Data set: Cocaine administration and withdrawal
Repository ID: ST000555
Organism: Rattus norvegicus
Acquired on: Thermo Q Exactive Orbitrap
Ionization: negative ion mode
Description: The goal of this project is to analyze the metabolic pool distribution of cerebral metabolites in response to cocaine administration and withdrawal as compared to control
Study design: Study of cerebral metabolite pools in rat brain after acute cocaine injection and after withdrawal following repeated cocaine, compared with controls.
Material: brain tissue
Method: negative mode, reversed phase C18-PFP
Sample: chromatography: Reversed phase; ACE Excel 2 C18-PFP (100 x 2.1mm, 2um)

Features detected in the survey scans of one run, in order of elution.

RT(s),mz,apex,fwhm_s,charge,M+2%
189,996.7,3.3e4,2,-,-
189,794.9,2.0e4,2,1,19
189,775.9,2.0e4,3,1,-
189,970.2,1.5e4,3,-,-
189,750.0,1.5e4,3,-,-
189,225.1,1.3e4,3,-,-
189,771.8,1.2e4,3,-,-
189,994.8,1.0e4,2,1,-
189,758.0,8.0e3,2,-,-
189,280.1,7.4e3,3,-,-
189,633.0,6.6e3,3,-,-
189,789.4,6.2e3,3,-,-
189,592.4,6.0e3,3,-,-
189,362.1,5.6e3,4,-,-
189,793.7,1.4e4,3,-,-
189,527.0,1.4e4,3,-,-
189,525.0,1.0e4,4,-,-
190,327.9,1.1e4,4,1,-
190,326.0,9.6e3,4,-,-
190,620.4,8.3e3,3,-,-
190,302.0,6.2e3,4,-,-
190,319.1,5.3e3,2,-,-
191,485.2,6.1e3,3,-,-
192,431.2,7.7e3,2,-,-
192,337.2,6.1e3,2,-,-
192,490.1,6.1e3,3,-,-
192,223.2,5.9e3,3,-,-
193,968.5,8.3e3,3,1,-
193,885.4,5.1e3,4,-,-
194,946.5,2.2e4,2,1,20
194,158.1,9.5e3,2,-,-
194,488.2,8.6e3,3,1,-
194,285.2,7.7e3,2,-,-
195,965.3,5.7e3,3,1,-
195,875.3,9.3e3,2,-,-
196,801.0,9.8e3,4,1,-
196,391.2,9.6e3,4,1,-
196,320.0,9.2e3,2,-,-
196,695.1,5.9e3,3,-,-
196,844.3,5.8e3,7,-,-
